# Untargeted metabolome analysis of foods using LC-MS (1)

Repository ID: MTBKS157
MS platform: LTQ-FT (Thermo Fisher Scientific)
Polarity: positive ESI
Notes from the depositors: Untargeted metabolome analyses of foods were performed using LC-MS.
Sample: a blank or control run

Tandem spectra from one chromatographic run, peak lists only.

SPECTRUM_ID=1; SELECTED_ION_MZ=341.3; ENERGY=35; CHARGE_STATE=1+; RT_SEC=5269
"325.3","1.000"
"249.3","0.067"
"80.4","0.049"
"303.9","0.039"
"189.0","0.039"
"307.5","0.038"
"289.2","0.034"
"294.1","0.028"
"196.3","0.027"
"171.0","0.017"
END

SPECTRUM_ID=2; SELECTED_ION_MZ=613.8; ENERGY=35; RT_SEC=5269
"567.4","1.000"
"481.1","0.710"
"542.1","0.698"
"335.8","0.336"
"316.1","0.311"
"548.2","0.263"
"410.4","0.189"
"351.1","0.142"
"597.7","0.142"
"426.9","0.130"
END

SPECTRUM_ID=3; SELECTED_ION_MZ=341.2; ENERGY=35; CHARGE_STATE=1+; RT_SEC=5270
"323.3","1.000"
"305.4","0.056"
"247.2","0.047"
"183.0","0.039"
"120.9","0.035"
"135.0","0.030"
"157.1","0.028"
"145.1","0.019"
"299.1","0.017"
"172.9","0.015"
END

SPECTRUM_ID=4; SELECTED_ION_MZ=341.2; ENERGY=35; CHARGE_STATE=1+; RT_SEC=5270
"325.3","1.000"
"301.5","0.049"
"307.2","0.045"
"122.8","0.033"
"302.5","0.026"
"202.7","0.026"
"249.4","0.023"
"131.1","0.021"
"304.1","0.016"
"323.2","0.015"
END

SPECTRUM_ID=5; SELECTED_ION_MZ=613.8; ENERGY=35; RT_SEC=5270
"596.3","1.000"
"595.1","0.440"
"540.4","0.422"
"503.3","0.393"
"351.4","0.286"
"561.4","0.285"
"507.1","0.219"
"569.2","0.189"
"424.8","0.187"
"534.4","0.178"
END

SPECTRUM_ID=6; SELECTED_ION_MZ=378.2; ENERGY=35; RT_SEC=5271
"343.2","1.000"
"361.1","0.727"
"360.5","0.579"
"370.0","0.370"
"199.3","0.347"
"215.3","0.343"
"135.1","0.264"
"221.4","0.175"
"336.6","0.117"
"161.0","0.114"
END

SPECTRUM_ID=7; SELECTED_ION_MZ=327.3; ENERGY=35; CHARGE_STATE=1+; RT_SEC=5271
"310.2","1.000"
"297.1","0.662"
"279.2","0.429"
"212.7","0.142"
"311.1","0.127"
"228.1","0.050"
"232.1","0.048"
"144.0","0.042"
"281.9","0.041"
"171.9","0.040"
END

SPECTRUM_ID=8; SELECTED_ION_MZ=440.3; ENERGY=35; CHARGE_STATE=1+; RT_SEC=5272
"422.1","1.000"
"399.0","0.497"
"391.2","0.327"
"247.1","0.214"
"405.3","0.183"
"194.8","0.126"
"236.1","0.121"
"371.5","0.090"
"160.6","0.087"
"335.7","0.082"
END

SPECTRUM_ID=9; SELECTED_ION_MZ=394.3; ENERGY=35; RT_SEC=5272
"376.4","1.000"
"285.5","0.241"
"341.3","0.214"
"194.8","0.185"
"157.6","0.167"
"377.3","0.157"
"331.3","0.091"
"242.8","0.073"
"247.2","0.073"
"221.2","0.050"
END

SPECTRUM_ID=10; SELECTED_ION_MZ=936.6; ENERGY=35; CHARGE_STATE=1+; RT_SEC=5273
"919.3","1.000"
"329.0","0.503"
"918.3","0.439"
"920.8","0.264"
"895.9","0.174"
END

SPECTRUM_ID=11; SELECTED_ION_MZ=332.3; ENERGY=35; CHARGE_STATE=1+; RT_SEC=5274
"255.1","1.000"
"281.5","0.821"
"203.4","0.662"
"183.1","0.565"
"162.2","0.532"
"314.1","0.436"
"291.6","0.275"
END

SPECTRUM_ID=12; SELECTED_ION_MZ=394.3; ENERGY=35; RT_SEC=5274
"376.3","1.000"
"377.2","0.380"
"341.4","0.337"
"123.0","0.223"
"299.4","0.080"
"333.4","0.080"
"241.3","0.080"
END

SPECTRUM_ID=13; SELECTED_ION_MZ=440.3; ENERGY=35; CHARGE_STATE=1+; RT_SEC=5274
"422.2","1.000"
"409.3","0.676"
"171.2","0.493"
"353.5","0.460"
"223.4","0.428"
"193.3","0.408"
"189.0","0.370"
"307.2","0.313"
"141.0","0.302"
"356.8","0.258"
END

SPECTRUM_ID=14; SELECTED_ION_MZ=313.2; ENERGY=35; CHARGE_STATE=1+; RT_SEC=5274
"297.3","1.000"
"296.2","0.388"
"252.3","0.102"
"279.5","0.095"
END

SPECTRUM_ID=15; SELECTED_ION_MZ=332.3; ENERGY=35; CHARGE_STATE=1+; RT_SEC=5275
"314.3","1.000"
"203.3","0.398"
"192.3","0.258"
"209.2","0.258"
"169.0","0.256"
"315.1","0.246"
"247.3","0.203"
"179.4","0.130"
"279.5","0.119"
"131.0","0.070"
END

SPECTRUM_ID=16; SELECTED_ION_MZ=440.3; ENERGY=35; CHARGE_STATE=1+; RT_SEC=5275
"378.6","1.000"
"173.2","0.754"
"277.3","0.526"
"386.7","0.472"
"295.2","0.467"
"422.3","0.410"
"423.4","0.232"
END

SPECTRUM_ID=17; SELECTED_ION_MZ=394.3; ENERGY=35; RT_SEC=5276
"189.3","1.000"
"377.1","0.926"
"376.4","0.637"
"263.4","0.374"
"120.9","0.339"
"252.8","0.284"
"327.1","0.159"
END

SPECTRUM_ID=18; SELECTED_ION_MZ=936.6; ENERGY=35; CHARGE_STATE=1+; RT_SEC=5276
"919.4","1.000"
"876.2","0.834"
"299.3","0.543"
"417.3","0.386"
"329.1","0.367"
"923.6","0.268"
"538.7","0.249"
"305.1","0.211"
END

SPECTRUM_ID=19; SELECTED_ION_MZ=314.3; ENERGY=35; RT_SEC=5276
"297.4","1.000"
"295.7","0.135"
"198.2","0.059"
"158.9","0.040"
"283.2","0.040"
END

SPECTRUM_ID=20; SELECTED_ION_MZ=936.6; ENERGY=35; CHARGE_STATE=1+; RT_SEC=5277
"874.5","1.000"
"573.3","0.810"
"919.4","0.761"
END

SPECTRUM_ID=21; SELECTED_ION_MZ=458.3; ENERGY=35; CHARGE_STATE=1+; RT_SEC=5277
"440.3","1.000"
"449.2","0.941"
"427.1","0.756"
"439.6","0.547"
"267.2","0.470"
"133.3","0.448"
"409.3","0.431"
"158.9","0.358"
"412.7","0.304"
"222.1","0.257"
END

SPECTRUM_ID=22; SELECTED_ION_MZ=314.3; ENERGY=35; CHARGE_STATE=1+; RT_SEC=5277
"297.2","1.000"
"295.8","0.289"
"279.4","0.150"
"252.9","0.128"
"254.6","0.020"
END

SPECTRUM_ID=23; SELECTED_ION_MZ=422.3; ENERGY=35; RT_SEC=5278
"386.9","1.000"
"337.6","0.874"
"339.1","0.798"
"355.6","0.765"
"198.3","0.685"
"391.6","0.682"
"201.0","0.655"
"284.6","0.648"
"404.4","0.597"
"171.0","0.502"
END

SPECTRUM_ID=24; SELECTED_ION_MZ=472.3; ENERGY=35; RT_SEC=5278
"423.7","1.000"
"195.2","0.305"
"207.4","0.280"
"418.1","0.220"
"436.5","0.207"
"169.0","0.189"
"278.8","0.154"
"185.0","0.152"
"455.1","0.133"
"397.3","0.112"
END

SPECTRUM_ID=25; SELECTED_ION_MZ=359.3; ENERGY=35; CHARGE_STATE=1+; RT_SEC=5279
"341.2","1.000"
"251.2","0.225"
"265.4","0.102"
"247.1","0.064"
"273.2","0.063"
"315.3","0.058"
"314.2","0.049"
"312.8","0.041"
"182.7","0.036"
"326.6","0.028"
END

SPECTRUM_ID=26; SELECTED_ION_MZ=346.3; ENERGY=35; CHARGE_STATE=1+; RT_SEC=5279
"328.0","1.000"
"180.9","0.383"
"284.3","0.291"
"261.5","0.290"
"252.2","0.277"
"151.0","0.220"
"329.3","0.217"
"275.3","0.187"
"135.3","0.143"
"279.1","0.136"
END

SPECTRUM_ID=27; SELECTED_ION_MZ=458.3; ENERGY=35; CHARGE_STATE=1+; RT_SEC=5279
"390.3","1.000"
"423.3","0.929"
"412.2","0.806"
"311.0","0.737"
"309.4","0.585"
"441.1","0.541"
"141.2","0.459"
"317.5","0.436"
"350.3","0.350"
"440.2","0.338"
END

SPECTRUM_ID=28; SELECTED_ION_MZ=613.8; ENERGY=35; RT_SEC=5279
"577.6","1.000"
"376.5","0.849"
"329.3","0.723"
"502.8","0.607"
"552.4","0.484"
"591.1","0.352"
"209.1","0.272"
"576.8","0.218"
END

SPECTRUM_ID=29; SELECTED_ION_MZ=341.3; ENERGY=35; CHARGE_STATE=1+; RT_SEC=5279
"324.3","1.000"
"206.1","0.073"
"296.0","0.056"
"219.1","0.046"
"121.0","0.046"
"324.9","0.039"
"158.1","0.037"
"311.1","0.037"
"111.1","0.030"
"306.1","0.024"
END

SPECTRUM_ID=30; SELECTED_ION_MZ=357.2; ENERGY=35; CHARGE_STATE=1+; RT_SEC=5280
"341.2","1.000"
"251.2","0.247"
"350.2","0.095"
"315.5","0.061"
"247.3","0.049"
"265.4","0.043"
"287.6","0.027"
"303.2","0.026"
"233.5","0.026"
"191.3","0.024"
END

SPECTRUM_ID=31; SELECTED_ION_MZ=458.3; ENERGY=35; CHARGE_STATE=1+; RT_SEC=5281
"440.3","1.000"
"422.5","0.349"
"395.4","0.247"
"427.1","0.209"
"423.3","0.132"
END

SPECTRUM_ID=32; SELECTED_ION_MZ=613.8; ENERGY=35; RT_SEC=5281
"595.9","1.000"
"603.0","0.693"
"597.2","0.510"
END

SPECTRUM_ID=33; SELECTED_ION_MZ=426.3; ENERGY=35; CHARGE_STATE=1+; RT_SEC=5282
"408.3","1.000"
"409.4","0.308"
"281.2","0.233"
"339.5","0.185"
"407.5","0.171"
"307.1","0.156"
"390.8","0.154"
"390.1","0.142"
"355.3","0.134"
"231.1","0.132"
END

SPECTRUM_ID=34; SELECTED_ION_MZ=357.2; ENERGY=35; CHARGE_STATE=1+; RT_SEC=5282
"341.2","1.000"
"251.2","0.590"
"247.4","0.212"
"318.1","0.160"
"297.2","0.136"
"291.6","0.133"
"342.3","0.098"
"233.2","0.070"
"109.2","0.063"
"201.3","0.062"
END

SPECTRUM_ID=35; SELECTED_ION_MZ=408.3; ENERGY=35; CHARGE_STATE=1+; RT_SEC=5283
"390.4","1.000"
"247.1","0.490"
"274.2","0.477"
"311.1","0.433"
"355.8","0.345"
"265.3","0.330"
"341.5","0.322"
"243.2","0.296"
"277.1","0.287"
"325.3","0.264"
END

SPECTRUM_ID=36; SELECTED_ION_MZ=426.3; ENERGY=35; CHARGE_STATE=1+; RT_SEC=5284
"408.4","1.000"
"241.2","0.738"
"383.2","0.339"
END

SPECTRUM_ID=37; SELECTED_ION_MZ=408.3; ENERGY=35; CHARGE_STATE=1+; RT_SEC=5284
"307.1","1.000"
"213.6","0.763"
"390.7","0.761"
"259.4","0.618"
"370.0","0.561"
"225.1","0.421"
"185.2","0.372"
"300.6","0.273"
"158.1","0.267"
"171.1","0.254"
END

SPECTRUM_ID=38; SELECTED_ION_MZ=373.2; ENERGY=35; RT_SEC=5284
"356.2","1.000"
"354.9","0.804"
"331.2","0.616"
"337.3","0.603"
"373.0","0.598"
"313.2","0.555"
"239.2","0.459"
"261.4","0.422"
"355.5","0.368"
"267.4","0.311"
END

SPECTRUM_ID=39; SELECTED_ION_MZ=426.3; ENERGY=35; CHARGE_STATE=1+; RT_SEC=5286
"408.4","1.000"
"390.2","0.455"
"339.3","0.400"
"384.8","0.310"
"236.9","0.238"
"238.2","0.229"
"291.0","0.181"
"409.3","0.108"
"251.1","0.107"
"284.3","0.065"
END

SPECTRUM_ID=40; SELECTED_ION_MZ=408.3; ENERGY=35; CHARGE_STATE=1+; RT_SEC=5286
"390.6","1.000"
"203.2","0.366"
"183.2","0.291"
"259.5","0.271"
"270.1","0.270"
"197.4","0.247"
"363.1","0.208"
"351.4","0.178"
"242.9","0.168"
"368.4","0.165"
END

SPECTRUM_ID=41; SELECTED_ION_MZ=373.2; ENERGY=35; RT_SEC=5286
"355.3","1.000"
"340.5","0.858"
"279.3","0.646"
"342.1","0.576"
"197.3","0.508"
"337.1","0.485"
"281.4","0.426"
"327.3","0.406"
"323.8","0.399"
"339.4","0.373"
END

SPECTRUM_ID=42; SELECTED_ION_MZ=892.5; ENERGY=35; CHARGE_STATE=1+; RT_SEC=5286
"875.4","1.000"
"892.6","0.112"
"769.0","0.055"
"505.1","0.038"
"313.2","0.035"
"771.2","0.035"
END

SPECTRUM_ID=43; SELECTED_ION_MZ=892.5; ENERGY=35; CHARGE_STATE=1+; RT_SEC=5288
"875.3","1.000"
"769.8","0.481"
"718.6","0.183"
"771.4","0.148"
"831.5","0.127"
"373.3","0.103"
"834.3","0.083"
"338.0","0.080"
"743.0","0.069"
"636.4","0.049"
END

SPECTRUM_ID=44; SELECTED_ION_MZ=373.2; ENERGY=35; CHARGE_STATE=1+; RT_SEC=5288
"355.5","1.000"
"354.8","0.357"
"337.4","0.176"
"279.1","0.159"
"123.3","0.148"
"339.4","0.141"
"341.7","0.140"
"126.9","0.138"
"326.2","0.101"
"244.8","0.089"
END

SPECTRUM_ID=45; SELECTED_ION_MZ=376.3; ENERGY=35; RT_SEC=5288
"341.3","1.000"
"358.9","0.357"
"327.4","0.149"
"367.0","0.139"
"165.4","0.110"
"247.3","0.072"
"151.2","0.068"
"345.2","0.060"
"299.4","0.056"
"267.3","0.047"
END

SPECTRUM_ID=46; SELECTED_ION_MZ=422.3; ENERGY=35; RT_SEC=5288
"404.3","1.000"
"168.4","0.752"
"406.3","0.702"
"120.8","0.645"
"357.0","0.645"
"405.2","0.617"
"336.1","0.602"
"241.3","0.590"
"213.1","0.445"
"387.4","0.440"
END

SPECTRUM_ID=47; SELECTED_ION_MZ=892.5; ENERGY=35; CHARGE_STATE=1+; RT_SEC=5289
"875.4","1.000"
"489.3","0.577"
"263.0","0.191"
"846.3","0.117"
"373.2","0.085"
END

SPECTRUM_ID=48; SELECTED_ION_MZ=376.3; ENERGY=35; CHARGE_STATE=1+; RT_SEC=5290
"341.2","1.000"
"271.2","0.325"
"249.3","0.168"
"290.5","0.118"
"269.1","0.094"
"331.2","0.056"
"358.5","0.053"
"312.7","0.053"
END

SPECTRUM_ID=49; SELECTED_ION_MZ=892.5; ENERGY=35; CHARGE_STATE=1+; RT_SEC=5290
"876.3","1.000"
"751.8","0.752"
"397.1","0.517"
"839.2","0.510"
"747.5","0.504"
"482.3","0.359"
"665.3","0.156"
"849.7","0.098"
END

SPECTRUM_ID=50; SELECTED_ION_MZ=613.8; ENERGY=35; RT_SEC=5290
"595.5","1.000"
"571.4","0.795"
"583.6","0.373"
"347.8","0.227"
"572.1","0.178"
"581.9","0.178"
"567.7","0.167"
"576.5","0.156"
"396.0","0.145"
"207.2","0.134"
END

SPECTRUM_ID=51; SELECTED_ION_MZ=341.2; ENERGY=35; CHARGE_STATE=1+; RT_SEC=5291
"325.3","1.000"
"307.4","0.115"
"324.5","0.069"
"175.0","0.044"
"313.3","0.040"
"109.0","0.030"
"326.3","0.027"
"298.1","0.026"
"301.9","0.025"
"294.1","0.023"
END

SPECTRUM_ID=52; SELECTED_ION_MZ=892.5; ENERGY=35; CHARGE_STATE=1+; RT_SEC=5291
"875.3","1.000"
"611.9","0.847"
"550.3","0.762"
"876.6","0.541"
"805.1","0.480"
"296.3","0.389"
"876.0","0.363"
"816.3","0.310"
"275.4","0.267"
"418.1","0.251"
END

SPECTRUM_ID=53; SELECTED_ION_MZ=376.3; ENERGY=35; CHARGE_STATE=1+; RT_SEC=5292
"341.3","1.000"
"171.1","0.457"
"327.3","0.347"
"124.3","0.284"
"290.4","0.227"
"140.8","0.195"
"345.3","0.173"
"280.9","0.153"
"235.2","0.132"
"330.2","0.126"
END

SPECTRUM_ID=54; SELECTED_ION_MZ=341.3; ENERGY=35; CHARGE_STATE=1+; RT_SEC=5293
"323.3","1.000"
"305.3","0.043"
"245.3","0.039"
"247.1","0.027"
"157.1","0.019"
"163.0","0.018"
"169.1","0.017"
"151.0","0.012"
"299.5","0.012"
"110.9","0.012"
END

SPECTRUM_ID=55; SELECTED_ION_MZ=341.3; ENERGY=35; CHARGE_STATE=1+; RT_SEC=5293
"325.2","1.000"
"301.4","0.080"
"307.5","0.072"
"167.0","0.052"
"294.3","0.043"
"179.1","0.041"
"151.0","0.031"
"273.4","0.030"
"158.8","0.029"
"312.2","0.028"
END

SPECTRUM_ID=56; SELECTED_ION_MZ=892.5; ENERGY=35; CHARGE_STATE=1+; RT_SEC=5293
"876.4","1.000"
"875.6","0.896"
"744.8","0.820"
"877.0","0.345"
"832.4","0.323"
"787.9","0.187"
"294.9","0.152"
"417.9","0.093"
"265.0","0.073"
END

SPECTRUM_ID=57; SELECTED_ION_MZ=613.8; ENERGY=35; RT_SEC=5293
"595.6","1.000"
"432.3","0.613"
"596.6","0.470"
"578.2","0.419"
"572.2","0.392"
"484.3","0.242"
"262.9","0.191"
END

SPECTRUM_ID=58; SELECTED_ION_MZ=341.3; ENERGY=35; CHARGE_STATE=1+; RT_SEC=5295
"325.3","1.000"
"301.2","0.156"
"307.3","0.135"
"247.2","0.081"
"255.5","0.054"
"323.4","0.053"
"248.8","0.047"
"106.9","0.043"
"109.2","0.034"
"326.2","0.031"
END

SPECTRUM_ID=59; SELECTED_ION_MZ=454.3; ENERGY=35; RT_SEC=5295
"436.4","1.000"
"277.1","0.756"
"309.3","0.441"
"399.4","0.410"
"426.3","0.371"
"173.2","0.340"
"273.3","0.326"
"241.4","0.274"
"419.2","0.250"
"203.4","0.217"
END

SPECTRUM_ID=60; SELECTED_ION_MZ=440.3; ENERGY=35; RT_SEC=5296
"422.2","1.000"
"328.3","0.608"
"409.3","0.368"
"185.2","0.348"
"173.0","0.341"
"404.7","0.332"
"294.9","0.317"
"346.3","0.270"
"213.0","0.267"
"209.2","0.254"
END

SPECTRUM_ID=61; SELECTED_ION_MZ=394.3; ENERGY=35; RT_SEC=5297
"377.1","1.000"
"291.4","0.454"
"348.3","0.451"
"341.1","0.249"
"219.2","0.229"
"179.2","0.167"
"350.0","0.167"
"194.6","0.125"
END

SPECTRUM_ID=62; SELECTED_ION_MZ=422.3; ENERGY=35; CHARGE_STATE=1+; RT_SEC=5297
"403.9","1.000"
"265.3","0.934"
"405.1","0.498"
"372.8","0.461"
"261.3","0.344"
"187.2","0.302"
"177.1","0.301"
"391.3","0.258"
"387.0","0.254"
"337.6","0.199"
END

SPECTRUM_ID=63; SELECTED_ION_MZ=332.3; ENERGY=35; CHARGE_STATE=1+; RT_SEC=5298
"315.1","1.000"
"279.3","0.871"
"109.1","0.799"
"313.9","0.753"
"291.2","0.500"
"282.7","0.470"
"227.3","0.456"
"269.1","0.400"
"301.1","0.380"
"127.0","0.328"
END

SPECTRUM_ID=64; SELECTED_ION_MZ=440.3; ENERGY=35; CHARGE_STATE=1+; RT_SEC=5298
"421.9","1.000"
"422.6","0.601"
"394.3","0.300"
"277.2","0.237"
"404.8","0.194"
"391.3","0.185"
"412.1","0.168"
"195.0","0.166"
"419.2","0.164"
"377.7","0.164"
END

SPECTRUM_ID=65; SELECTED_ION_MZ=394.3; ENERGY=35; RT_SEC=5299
"322.0","1.000"
"352.6","0.330"
"216.8","0.266"
"376.5","0.258"
END

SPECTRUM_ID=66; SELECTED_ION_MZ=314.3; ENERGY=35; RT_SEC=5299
"297.1","1.000"
"296.0","0.282"
"283.3","0.090"
"210.8","0.058"
"196.3","0.045"
"265.4","0.021"
"273.4","0.019"
END

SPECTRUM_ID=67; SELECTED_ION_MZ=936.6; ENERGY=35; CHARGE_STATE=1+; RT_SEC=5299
"918.9","1.000"
"919.6","0.686"
"594.3","0.234"
"416.9","0.227"
"813.4","0.163"
"549.2","0.092"
"637.2","0.086"
"917.7","0.084"
"747.5","0.070"
"725.3","0.062"
END

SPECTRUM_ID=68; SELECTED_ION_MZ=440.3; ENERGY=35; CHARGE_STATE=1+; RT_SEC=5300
"422.2","1.000"
"394.2","0.447"
"422.9","0.417"
"378.5","0.221"
"190.8","0.186"
"216.7","0.173"
"313.2","0.157"
"353.3","0.156"
"176.7","0.119"
"171.0","0.115"
END

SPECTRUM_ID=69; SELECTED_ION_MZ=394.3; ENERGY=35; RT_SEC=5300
"122.4","1.000"
"181.0","0.961"
"345.6","0.604"
"214.3","0.555"
"202.2","0.481"
"149.4","0.383"
"303.5","0.288"
END

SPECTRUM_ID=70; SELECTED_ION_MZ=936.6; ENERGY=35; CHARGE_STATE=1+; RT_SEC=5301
"919.5","1.000"
"725.2","0.466"
"265.3","0.284"
"353.5","0.224"
"621.3","0.189"
"263.1","0.121"
"491.2","0.111"
END

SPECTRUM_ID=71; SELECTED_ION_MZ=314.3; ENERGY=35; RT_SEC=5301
"297.2","1.000"
"212.4","0.062"
"283.1","0.052"
"278.8","0.048"
"170.3","0.025"
"173.2","0.024"
"238.1","0.024"
"305.4","0.023"
"267.7","0.018"
"273.0","0.011"
END

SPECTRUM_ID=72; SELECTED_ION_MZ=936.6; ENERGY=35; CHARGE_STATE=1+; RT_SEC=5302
"919.3","1.000"
"273.1","0.591"
"830.9","0.345"
END

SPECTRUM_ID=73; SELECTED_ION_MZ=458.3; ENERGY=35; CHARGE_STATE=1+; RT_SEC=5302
"440.2","1.000"
"389.6","0.615"
"412.2","0.469"
"422.3","0.411"
"380.6","0.410"
"427.0","0.346"
"325.2","0.318"
"296.2","0.281"
"387.9","0.248"
"441.4","0.238"
END

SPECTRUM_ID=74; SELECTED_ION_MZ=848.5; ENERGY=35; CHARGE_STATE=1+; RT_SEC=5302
"831.4","1.000"
"727.5","0.482"
"491.4","0.077"
END

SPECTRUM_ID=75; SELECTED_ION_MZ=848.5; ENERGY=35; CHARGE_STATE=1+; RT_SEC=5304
"831.5","1.000"
"311.4","0.395"
"727.4","0.159"
"265.0","0.109"
"810.1","0.090"
"551.3","0.089"
"298.8","0.088"
"352.9","0.062"
"829.7","0.061"
"373.5","0.060"
END

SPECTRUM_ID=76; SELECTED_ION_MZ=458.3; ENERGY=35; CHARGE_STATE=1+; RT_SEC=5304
"287.2","1.000"
"440.2","0.842"
"458.2","0.830"
"426.7","0.758"
"412.1","0.631"
"226.9","0.561"
"332.9","0.343"
"427.6","0.338"
"267.0","0.302"
"216.2","0.252"
END

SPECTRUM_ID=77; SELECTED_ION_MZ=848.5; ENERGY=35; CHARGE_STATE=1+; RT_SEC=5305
"831.3","1.000"
"804.3","0.100"
"367.8","0.081"
"533.2","0.078"
"485.3","0.072"
"637.5","0.066"
"727.5","0.056"
"469.4","0.049"
"269.2","0.047"
"639.4","0.045"
END

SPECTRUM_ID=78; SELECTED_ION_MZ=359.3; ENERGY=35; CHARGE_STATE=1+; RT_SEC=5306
"341.3","1.000"
"251.2","0.239"
"265.3","0.109"
"244.2","0.095"
"247.3","0.064"
"310.6","0.058"
"151.2","0.029"
"145.1","0.027"
"323.2","0.026"
"191.0","0.023"
END

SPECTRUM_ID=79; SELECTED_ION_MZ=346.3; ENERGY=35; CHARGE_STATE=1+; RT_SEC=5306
"328.1","1.000"
"279.3","0.741"
"195.0","0.590"
"214.0","0.493"
"243.4","0.389"
"310.9","0.260"
"275.3","0.219"
"155.0","0.196"
"213.1","0.174"
"255.3","0.147"
END

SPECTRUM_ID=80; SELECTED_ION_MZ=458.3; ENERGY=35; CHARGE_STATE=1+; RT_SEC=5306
"129.2","1.000"
"399.5","0.406"
"211.2","0.302"
"199.1","0.230"
"416.8","0.164"
END

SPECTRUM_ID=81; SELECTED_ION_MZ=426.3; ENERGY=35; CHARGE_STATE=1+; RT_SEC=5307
"408.1","1.000"
"216.9","0.883"
"245.2","0.700"
"409.5","0.360"
"165.0","0.321"
"331.9","0.320"
"339.1","0.244"
"270.6","0.159"
END

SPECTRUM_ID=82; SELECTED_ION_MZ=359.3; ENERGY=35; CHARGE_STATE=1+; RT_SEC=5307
"341.3","1.000"
"251.2","0.329"
"265.3","0.148"
"210.2","0.090"
"323.4","0.056"
"186.9","0.053"
"314.4","0.053"
"315.3","0.043"
"340.4","0.038"
"135.0","0.035"
END

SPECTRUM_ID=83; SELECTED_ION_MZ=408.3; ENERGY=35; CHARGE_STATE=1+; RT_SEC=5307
"389.6","1.000"
"390.3","0.978"
"150.2","0.923"
"388.1","0.746"
"358.7","0.621"
"199.2","0.365"
"197.3","0.300"
END

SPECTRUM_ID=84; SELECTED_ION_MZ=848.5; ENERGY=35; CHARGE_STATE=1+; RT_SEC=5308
"832.2","1.000"
"637.5","0.119"
"830.7","0.112"
"373.4","0.083"
"417.0","0.063"
"342.2","0.063"
"397.1","0.058"
"769.2","0.055"
"515.5","0.050"
"567.4","0.041"
END

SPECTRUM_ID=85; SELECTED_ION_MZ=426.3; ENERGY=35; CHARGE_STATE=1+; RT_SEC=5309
"265.9","1.000"
"289.4","0.686"
"380.3","0.676"
"408.5","0.600"
"343.4","0.217"
"240.8","0.178"
END

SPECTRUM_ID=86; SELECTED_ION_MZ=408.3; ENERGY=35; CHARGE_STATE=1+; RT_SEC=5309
"390.4","1.000"
"341.5","0.639"
"278.2","0.424"
"339.2","0.342"
"391.1","0.279"
"282.3","0.247"
"233.1","0.237"
"259.2","0.197"
"324.1","0.196"
"326.9","0.172"
END

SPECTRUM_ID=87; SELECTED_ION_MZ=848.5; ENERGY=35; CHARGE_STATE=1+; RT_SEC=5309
"831.3","1.000"
"832.5","0.733"
"373.2","0.295"
"278.3","0.155"
"684.5","0.123"
"769.3","0.116"
"733.7","0.098"
"681.3","0.097"
"354.3","0.080"
"420.6","0.066"
END

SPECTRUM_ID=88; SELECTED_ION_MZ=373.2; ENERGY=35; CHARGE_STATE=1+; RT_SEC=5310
"355.2","1.000"
"279.4","0.402"
"281.0","0.172"
"313.3","0.146"
"283.3","0.112"
"356.6","0.106"
"202.9","0.089"
"255.4","0.055"
"261.0","0.054"
"286.4","0.051"
END

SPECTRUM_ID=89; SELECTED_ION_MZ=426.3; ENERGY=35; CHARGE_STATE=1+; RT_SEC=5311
"408.2","1.000"
"281.1","0.861"
"188.3","0.556"
"146.9","0.483"
"409.4","0.461"
"357.3","0.419"
"390.3","0.311"
"269.5","0.309"
"326.0","0.309"
"211.3","0.252"
END

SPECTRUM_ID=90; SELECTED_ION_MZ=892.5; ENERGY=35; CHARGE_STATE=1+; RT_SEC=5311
"875.2","1.000"
"851.6","0.249"
"593.5","0.198"
"416.9","0.198"
"269.4","0.187"
"427.2","0.171"
"750.9","0.171"
"401.4","0.069"
END

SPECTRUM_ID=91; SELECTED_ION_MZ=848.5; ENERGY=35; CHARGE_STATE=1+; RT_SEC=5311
"832.3","1.000"
"831.5","0.782"
"800.8","0.389"
"683.3","0.180"
"404.2","0.170"
"728.5","0.166"
"549.1","0.078"
"401.6","0.073"
"408.9","0.073"
"313.2","0.062"
END

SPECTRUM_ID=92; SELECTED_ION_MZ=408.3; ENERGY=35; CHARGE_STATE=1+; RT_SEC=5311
"329.1","1.000"
"359.0","0.813"
"332.6","0.611"
"389.8","0.558"
"333.5","0.455"
"391.3","0.421"
"135.0","0.387"
"390.4","0.381"
"238.1","0.324"
"229.2","0.270"
END

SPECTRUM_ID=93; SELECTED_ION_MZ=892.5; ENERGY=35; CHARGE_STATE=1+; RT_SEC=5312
"875.4","1.000"
"888.4","0.484"
"874.3","0.153"
"445.2","0.111"
"311.4","0.092"
"679.4","0.078"
"655.3","0.076"
"681.3","0.045"
"831.6","0.025"
END

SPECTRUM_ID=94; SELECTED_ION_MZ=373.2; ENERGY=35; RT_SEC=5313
"355.2","1.000"
"281.5","0.240"
"364.5","0.162"
"146.8","0.139"
"153.0","0.090"
"231.3","0.083"
"299.0","0.067"
"145.1","0.065"
"279.5","0.052"
"277.1","0.050"
END

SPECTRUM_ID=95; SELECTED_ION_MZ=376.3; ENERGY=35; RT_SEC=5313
"341.3","1.000"
"359.2","0.891"
"299.3","0.558"
"309.2","0.398"
"205.3","0.299"
"154.8","0.267"
"322.7","0.235"
"348.3","0.222"
"320.2","0.203"
"245.4","0.170"
END

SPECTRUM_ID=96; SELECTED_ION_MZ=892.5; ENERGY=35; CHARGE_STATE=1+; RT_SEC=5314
"875.3","1.000"
"417.1","0.357"
"355.3","0.185"
"373.3","0.167"
"309.1","0.154"
"681.0","0.111"
"771.5","0.107"
"385.2","0.086"
"595.5","0.085"
"299.4","0.075"
END

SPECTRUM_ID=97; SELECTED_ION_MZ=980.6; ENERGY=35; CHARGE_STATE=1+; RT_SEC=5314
"663.4","1.000"
"339.4","0.725"
"963.3","0.715"
"397.3","0.451"
"813.0","0.398"
"875.2","0.378"
"904.8","0.297"
"523.2","0.240"
END

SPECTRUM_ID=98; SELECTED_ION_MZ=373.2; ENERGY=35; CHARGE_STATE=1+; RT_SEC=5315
"355.4","1.000"
"279.0","0.210"
"354.7","0.119"
"197.0","0.115"
"177.2","0.108"
"134.9","0.081"
"324.3","0.076"
"356.1","0.060"
"329.0","0.058"
"129.0","0.054"
END

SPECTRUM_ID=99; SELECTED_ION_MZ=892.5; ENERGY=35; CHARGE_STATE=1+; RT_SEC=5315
"876.3","1.000"
"875.5","0.557"
"637.0","0.327"
"780.4","0.237"
"638.2","0.199"
"442.0","0.189"
"535.0","0.143"
"888.0","0.131"
"877.1","0.113"
"311.3","0.110"
END

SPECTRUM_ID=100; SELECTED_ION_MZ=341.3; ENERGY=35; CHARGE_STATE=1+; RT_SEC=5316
"323.3","1.000"
"305.0","0.041"
"245.2","0.032"
"211.0","0.026"
"310.4","0.023"
"120.9","0.019"
"143.3","0.019"
"187.0","0.016"
"158.8","0.015"
"298.8","0.013"
END
